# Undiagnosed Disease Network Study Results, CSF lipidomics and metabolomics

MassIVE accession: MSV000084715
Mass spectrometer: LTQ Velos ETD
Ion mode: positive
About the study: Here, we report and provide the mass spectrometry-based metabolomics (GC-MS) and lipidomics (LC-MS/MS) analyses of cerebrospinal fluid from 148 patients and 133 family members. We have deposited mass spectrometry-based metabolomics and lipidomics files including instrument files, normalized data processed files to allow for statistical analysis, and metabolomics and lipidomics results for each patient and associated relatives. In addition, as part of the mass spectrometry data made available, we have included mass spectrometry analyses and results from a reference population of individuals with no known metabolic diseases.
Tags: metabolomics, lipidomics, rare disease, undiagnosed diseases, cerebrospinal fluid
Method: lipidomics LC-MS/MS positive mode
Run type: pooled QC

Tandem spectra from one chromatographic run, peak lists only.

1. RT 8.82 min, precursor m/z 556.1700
283.2957 149
313.1217 999
314.0366 41
315.1550 47
371.1501 184
372.9854 391
374.0606 45
472.2589 59
493.4445 56
496.1364 144
501.1675 393
521.2863 101
538.8909 199
539.5422 291
547.7179 84
548.5757 51

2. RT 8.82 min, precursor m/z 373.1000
267.0000 196
267.9992 141
268.9963 857
275.9795 41
283.0479 162
285.0093 281
286.0100 175
287.0067 985
357.0673 999

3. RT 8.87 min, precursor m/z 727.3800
428.0322 74
460.2095 85
481.7618 62
607.9041 67
609.7174 61
615.4235 97
627.1655 64
642.1266 228
645.0852 140
656.3394 84
667.3236 210
669.1510 999
670.1139 114
683.1812 89
691.3428 108
697.5122 56
709.4482 180
710.4393 140

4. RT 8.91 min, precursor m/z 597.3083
121.8306 230
123.0514 184
151.9206 234
191.8559 249
207.2182 236
219.1741 449
283.2625 999
284.2639 408
301.8868 246
309.2767 316

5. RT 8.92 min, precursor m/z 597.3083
219.1872 355
283.3338 311
387.1750 137
455.2336 284
459.5186 115
511.5171 472
512.3082 230
513.1927 124
536.5099 286
537.3110 258
538.3134 156
539.2815 489
553.3362 177
561.3801 583
562.4700 238
578.4716 348
579.3931 999
580.4249 550

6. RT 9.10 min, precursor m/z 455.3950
90.8640 122
97.1010 189
140.0407 163
142.0280 156
178.9483 168
221.8665 161
236.8857 141
295.1937 862
345.0441 152
361.1677 156
381.1853 166
409.3424 262
419.3318 278
437.3399 999
437.5294 229

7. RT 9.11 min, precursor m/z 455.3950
371.0972 276
395.1310 237
396.1880 64
397.2852 768
409.3889 99
411.3629 41
413.2903 49
419.4128 132
423.3402 58
437.2952 999
438.4003 102

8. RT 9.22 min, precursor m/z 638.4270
165.0311 145
241.0624 57
297.1251 82
298.1286 55
353.1879 522
354.1912 637
525.2206 76
526.2239 207
581.2817 152
582.2014 46
582.2853 999

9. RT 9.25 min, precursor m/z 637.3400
165.0313 25
297.1252 29
353.1881 380
525.2216 87
581.2829 564
637.3423 999

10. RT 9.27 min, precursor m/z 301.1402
240.2327 17
301.1425 999

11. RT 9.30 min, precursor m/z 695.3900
353.1882 42
581.2797 137
637.3415 999
695.3943 479

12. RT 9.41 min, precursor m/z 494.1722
238.8559 71
277.2471 64
285.2039 66
295.1253 82
325.2452 58
409.0420 107
410.0747 86
433.1974 63
434.2748 198
435.2399 205
436.4872 113
437.2365 200
445.0997 999
452.9249 59
458.1970 64
475.4969 166
476.4620 505
477.3506 802

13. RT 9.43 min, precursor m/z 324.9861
114.0308 999
115.0556 58
225.2621 41
265.1729 122
267.0719 119
269.0364 93
279.2187 42
281.1095 130
289.1627 226
296.0755 111
306.2371 207
307.1877 396
308.2267 52

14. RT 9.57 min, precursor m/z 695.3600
184.0734 746
185.0772 135
457.1932 66
637.3058 999

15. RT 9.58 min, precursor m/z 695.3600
184.0170 322
457.2157 71
566.7809 33
592.0999 30
597.1958 36
610.0609 89
613.2710 30
620.8013 32
621.4951 79
635.3187 141
637.2906 197
639.3298 72
657.0688 72
659.1127 92
664.7766 30
677.2389 211
678.1732 47
695.3679 999

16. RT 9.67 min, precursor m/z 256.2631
88.1096 100
97.0299 120
116.1438 42
130.1492 41
143.0591 76
165.1283 41
183.1550 45
203.1548 390
221.1864 786
238.2021 248
239.2066 999

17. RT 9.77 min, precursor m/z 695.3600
533.5112 342
610.0687 368
610.9599 220
613.5956 171
619.3337 107
634.8556 331
635.5859 549
637.1330 999
638.1260 221
639.2863 245
650.8409 126
652.2150 102
653.9308 124
657.1866 174
659.2548 225
660.1247 103
677.2421 712
678.2637 194

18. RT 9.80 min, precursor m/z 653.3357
181.0262 236
369.1827 999
447.1698 311
597.2198 53
597.2778 63
621.3109 63
653.3414 107

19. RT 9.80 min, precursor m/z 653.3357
369.1877 999
447.1779 270
597.2369 257

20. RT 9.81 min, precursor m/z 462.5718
143.0600 336
145.0591 846
429.6653 85
444.4539 160
445.5016 999

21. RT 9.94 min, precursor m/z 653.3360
369.2184 999
447.1432 258
597.2331 226

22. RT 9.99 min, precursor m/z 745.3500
687.2814 999
727.5540 150
728.5294 106

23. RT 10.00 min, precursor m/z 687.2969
198.9926 227
331.0870 257
387.1495 723
388.1528 79
519.1111 156
575.1735 803
576.1768 125
631.2362 999
632.2402 184
687.2989 224

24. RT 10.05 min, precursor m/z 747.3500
687.2982 161
688.3558 342
689.3259 999
729.6108 51

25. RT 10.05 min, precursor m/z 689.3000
198.9923 71
200.9892 166
331.0863 54
332.0898 48
333.0834 209
387.1490 102
388.1523 149
389.1465 589
521.1080 138
575.1733 50
576.1759 188
577.1715 761
632.2385 241
633.2343 999
689.2971 232

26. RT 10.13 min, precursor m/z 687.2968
198.9922 300
331.0862 335
387.1487 824
519.1099 194
575.1724 930
631.2349 999
687.2980 191

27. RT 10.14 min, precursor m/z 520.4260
332.9857 58
435.1778 87
457.0543 40
460.2061 78
461.2565 999
462.3495 107
463.8955 63
502.4577 112
503.3257 804
511.4591 42

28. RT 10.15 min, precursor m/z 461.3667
136.1058 41
162.1105 199
163.0950 42
163.1167 657
164.1008 42
191.1118 81
204.0989 65
205.1052 999
206.1112 946
223.1380 611
400.3400 53
401.3462 197

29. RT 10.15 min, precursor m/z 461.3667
205.1143 196
206.1334 176
223.1165 999
400.3787 69
401.3565 190
428.3503 263
429.3531 700
442.3908 109
443.3953 165

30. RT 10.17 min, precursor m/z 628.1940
206.9524 125
223.0954 453
355.0864 106
370.9776 999
445.1057 484
592.9845 462
611.0834 282

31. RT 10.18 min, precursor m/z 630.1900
208.9240 121
223.0429 933
224.9682 280
313.3489 139
355.1889 119
357.0253 185
371.1158 553
372.2475 676
373.1476 738
430.8307 122
445.1759 324
447.1392 424
508.0164 137
518.9465 293
570.3677 158
594.4602 243
595.1473 999
612.7053 431

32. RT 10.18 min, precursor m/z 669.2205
369.2387 260
373.1675 70
423.3330 93
446.2563 72
537.3881 115
582.2443 112
584.4365 238
588.2309 77
599.5858 96
600.4330 89
609.1816 359
611.2574 327
613.2998 999
626.6450 143
633.5294 178
637.6589 174
643.1193 72
651.4451 299

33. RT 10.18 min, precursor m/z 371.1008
149.0449 74
266.9991 832
281.0512 131
285.0097 999
299.0623 60
339.0390 51
355.0702 906

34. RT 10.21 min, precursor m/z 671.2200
371.2357 335
433.8431 329
445.2822 392
448.9800 999
487.2707 420
515.3397 422
539.4001 447
541.0970 441
587.3672 515
604.1357 449
612.3578 989
613.3644 642
615.3183 716
617.1309 365
635.8607 324
651.4536 657
652.8424 445
653.5060 356

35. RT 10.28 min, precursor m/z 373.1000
108.0949 42
266.9993 164
267.9986 95
268.9960 618
283.0484 101
285.0094 197
286.0094 120
287.0064 739
341.0327 58
357.0676 999

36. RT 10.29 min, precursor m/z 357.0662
266.9991 250
267.9994 401
268.9962 548
285.0096 320
286.0097 488
287.0065 634
341.0366 33
357.0676 999

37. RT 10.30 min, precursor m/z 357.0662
118.1252 46
266.9586 378
267.9564 528
268.9931 999
270.0332 60
270.9631 68
284.9690 82
286.0414 98
287.0159 229
339.2854 55
341.0624 66
357.0618 447

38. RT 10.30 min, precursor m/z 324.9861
98.1001 109
114.1010 999
121.1455 230
185.1833 128
193.1255 137
227.2082 148
265.2855 467
266.3347 207
267.2980 136
268.2965 159
279.1947 175
281.2979 133
282.2841 236
283.0933 195
289.1772 296
293.2544 292
296.2789 210
307.3209 750

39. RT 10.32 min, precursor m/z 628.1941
223.0381 398
241.0977 60
297.2326 41
355.1129 78
371.1117 999
415.2982 56
445.1268 284
577.3680 59
593.0861 433
610.2952 123
611.2117 275

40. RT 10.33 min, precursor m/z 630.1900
209.0713 172
222.9985 347
224.1466 151
225.2463 209
226.0546 309
299.1214 181
355.0454 210
356.0700 272
371.1222 177
372.1597 657
373.1198 999
405.2958 149
447.1505 609
449.3054 292
545.3530 299
595.2116 893
612.5676 226
613.2979 472

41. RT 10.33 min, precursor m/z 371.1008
149.0446 59
266.9990 796
281.0512 120
285.0096 999
299.0617 59
355.0702 921

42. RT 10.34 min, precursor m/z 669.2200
193.0845 86
285.2954 82
342.2654 89
369.2260 130
446.1460 122
509.2926 92
517.1446 86
524.9273 103
546.2069 153
569.3526 286
584.2488 201
608.3441 119
610.4790 177
613.2815 999
633.5361 97
638.9247 92
650.4179 102
651.6523 181

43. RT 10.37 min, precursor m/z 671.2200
222.8375 428
312.2487 379
369.1004 439
461.3643 238
481.4320 317
505.4995 363
522.9740 561
547.6742 825
557.6679 656
573.6047 288
575.0696 433
586.5284 553
589.1348 286
613.0513 549
626.9391 283
635.2987 522
653.5334 999
662.8018 966

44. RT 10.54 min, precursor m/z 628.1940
383.2991 144
415.1789 521
470.0448 113
510.1198 134
515.4987 118
542.9540 631
543.7752 240
568.3331 575
569.1403 122
570.0047 363
570.9408 113
578.7256 122
583.9216 178
593.3776 124
596.1948 181
609.4308 322
610.5266 361
611.4037 999

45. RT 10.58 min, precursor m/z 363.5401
90.1260 999
109.9501 230
137.1826 245
147.0215 228
151.8657 241
158.9488 202
204.9402 563
307.1297 375

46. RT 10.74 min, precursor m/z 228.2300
175.1827 362
193.1790 999

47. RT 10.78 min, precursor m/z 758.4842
219.1448 313
280.9189 313
429.1923 125
503.1353 164
505.2523 645
642.7359 214
673.1567 297
674.1399 146
695.7599 171
698.2444 222
699.3239 143
700.9688 373
702.3832 386
720.3190 120
722.6832 143
740.4085 264
741.5112 687
758.4767 999

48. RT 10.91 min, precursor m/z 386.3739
211.1609 104
250.2799 211
279.8894 100
294.1407 103
297.2563 166
300.9583 177
310.3083 230
311.3370 109
317.1550 107
326.2702 999
327.3005 473
328.9170 310
331.1333 498
350.2677 274
351.1423 172
354.2041 101
368.2984 730
369.2470 502

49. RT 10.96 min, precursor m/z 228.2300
99.9378 54
169.1515 55
175.1922 279
182.1598 67
193.1963 642
210.2423 294
211.1870 999

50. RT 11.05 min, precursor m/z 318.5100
95.0884 999
108.1141 119
124.1660 141
206.0266 95
254.2811 71
270.8695 110

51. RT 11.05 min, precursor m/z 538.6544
132.0959 412
132.1181 232
146.1116 515
206.1549 999
238.1813 115

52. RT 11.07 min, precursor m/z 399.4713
115.0985 46
199.1058 136
255.2772 66
296.2933 52
299.1363 999
300.1491 56
311.2847 79
339.1190 47
341.2323 46
353.3806 64
376.4479 110
381.2726 154
382.2619 62

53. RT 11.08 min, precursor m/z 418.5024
98.9752 482
358.4439 999
376.4518 198
377.4596 153

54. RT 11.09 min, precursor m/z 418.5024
180.0964 70
357.6502 379
359.4187 999
376.4156 313
377.3718 123
386.3809 44
400.4916 77

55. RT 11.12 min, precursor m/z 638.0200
90.1203 43
147.1181 47
217.8740 43
227.9926 45
239.9517 50
261.0398 62
279.0543 75
335.6618 46
337.0220 80
393.0860 197
394.0888 108
455.2374 45
467.5130 41
525.1814 417
526.1841 288
540.2350 42
581.2432 901
582.2455 999

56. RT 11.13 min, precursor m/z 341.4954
97.1115 128
123.1521 164
126.0973 91
165.1410 108
239.2932 126
252.9845 242
267.1656 717
279.3488 91
281.3446 539
283.2860 162
285.2376 784
293.2839 102
299.3156 453
309.2075 163
323.3369 999
324.8097 997
326.0209 293
334.3788 134

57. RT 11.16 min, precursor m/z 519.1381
147.0657 214
149.0449 480
221.0845 157
223.0625 62
281.0511 999
299.0617 492
326.9659 206
341.0176 129
344.9764 166
359.0285 56
415.0364 205

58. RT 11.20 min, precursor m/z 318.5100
79.1010 625
109.1346 364
110.0857 893
236.1463 559
271.1906 999
297.7289 361
299.2624 504

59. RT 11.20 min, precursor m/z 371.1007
149.0449 69
266.9990 874
281.0508 127
285.0096 999
299.0620 52
339.0384 46
355.0701 971

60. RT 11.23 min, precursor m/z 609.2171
314.0146 201
323.3093 234
471.4098 243
487.1690 141
492.7733 181
524.4622 651
525.0849 165
546.6826 141
548.4938 231
549.4418 399
550.6950 323
551.3630 315
552.4493 173
573.5135 275
590.3690 221
591.3690 999
592.3004 629
601.1909 213

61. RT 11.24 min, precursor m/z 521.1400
280.9976 218
281.9352 122
282.9684 273
299.0977 80
300.9819 56
504.3486 112
505.0670 999

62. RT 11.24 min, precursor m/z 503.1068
147.0657 420
149.0449 798
167.0555 65
205.1484 49
221.0844 262
239.0949 61
281.0512 999
299.0619 470
326.9660 338
341.0178 234
344.9767 293
359.0290 109
415.0370 470

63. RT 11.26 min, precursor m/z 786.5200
311.3005 267
350.2635 303
445.1031 216
468.1528 528
480.3843 302
533.2773 393
568.2963 723
701.2174 934
702.0628 553
704.7220 999
717.8696 280
725.6725 288
726.5101 517
727.8128 429
728.6889 368
747.1234 271
767.8209 216
769.5576 853

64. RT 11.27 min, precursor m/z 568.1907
116.0650 60
149.0448 134
223.0629 235
237.0794 552
238.1923 52
266.9960 101
281.0515 470
285.0088 134
299.0614 228
311.2943 536
312.2982 999
313.3019 286
319.1559 56
334.6891 65
341.0158 155
349.7045 63
355.0698 697
415.0400 125

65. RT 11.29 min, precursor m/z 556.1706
207.0323 168
223.0635 999
225.0438 310
266.9991 102
281.0509 968
285.0098 139
297.0823 91
299.0605 460
355.0699 768
371.1031 41

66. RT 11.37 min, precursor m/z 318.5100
80.0992 46
95.1118 940
110.1507 183
111.1350 999
122.1071 63
158.1899 53
167.9710 53
201.2398 83
202.2202 98
254.7711 101
270.3192 60
271.3226 143
284.6869 99
300.0931 166

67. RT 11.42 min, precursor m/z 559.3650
223.0902 138
224.0016 165
225.0761 307
226.1035 153
227.0709 110
240.8743 96
371.1440 77
372.1370 358
373.0820 333
374.0413 541
421.4478 73
485.0561 82
499.3684 181
501.1001 184
503.2211 660
523.3748 162
541.3821 999
542.3262 591

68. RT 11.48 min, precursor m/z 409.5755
108.1320 51
109.1176 999

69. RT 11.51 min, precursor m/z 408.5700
108.0959 507
109.0840 999
347.7552 49
375.7343 348

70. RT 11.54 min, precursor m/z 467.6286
109.1077 93
227.1268 666
306.3358 517
332.2736 283
333.3091 264
339.2567 498
365.3872 175
381.9716 97
383.1945 96
407.1921 312
408.2509 999
409.2749 374
426.2232 93
431.1200 95
449.3418 334
450.3008 305
451.3816 542
458.9571 165

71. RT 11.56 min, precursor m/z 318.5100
96.0644 157
105.0211 134
143.1552 830
171.2224 161
181.1394 237
186.0124 154
223.2832 999
224.2338 238
238.2911 144
257.9972 282
268.3261 328
286.3085 146

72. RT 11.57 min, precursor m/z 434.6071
134.1336 999

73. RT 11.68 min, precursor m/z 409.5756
108.0882 49
109.0697 999
110.0795 43
274.3041 45
283.2350 42
350.3275 52
354.1853 160
376.7561 119
378.2749 45
391.3774 316
392.2547 64

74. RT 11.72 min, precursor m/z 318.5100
91.9952 54
108.0954 77
111.1179 999
122.1448 49
159.1892 141
188.2403 95
191.2342 177
261.7614 44
263.0182 41
300.2881 48
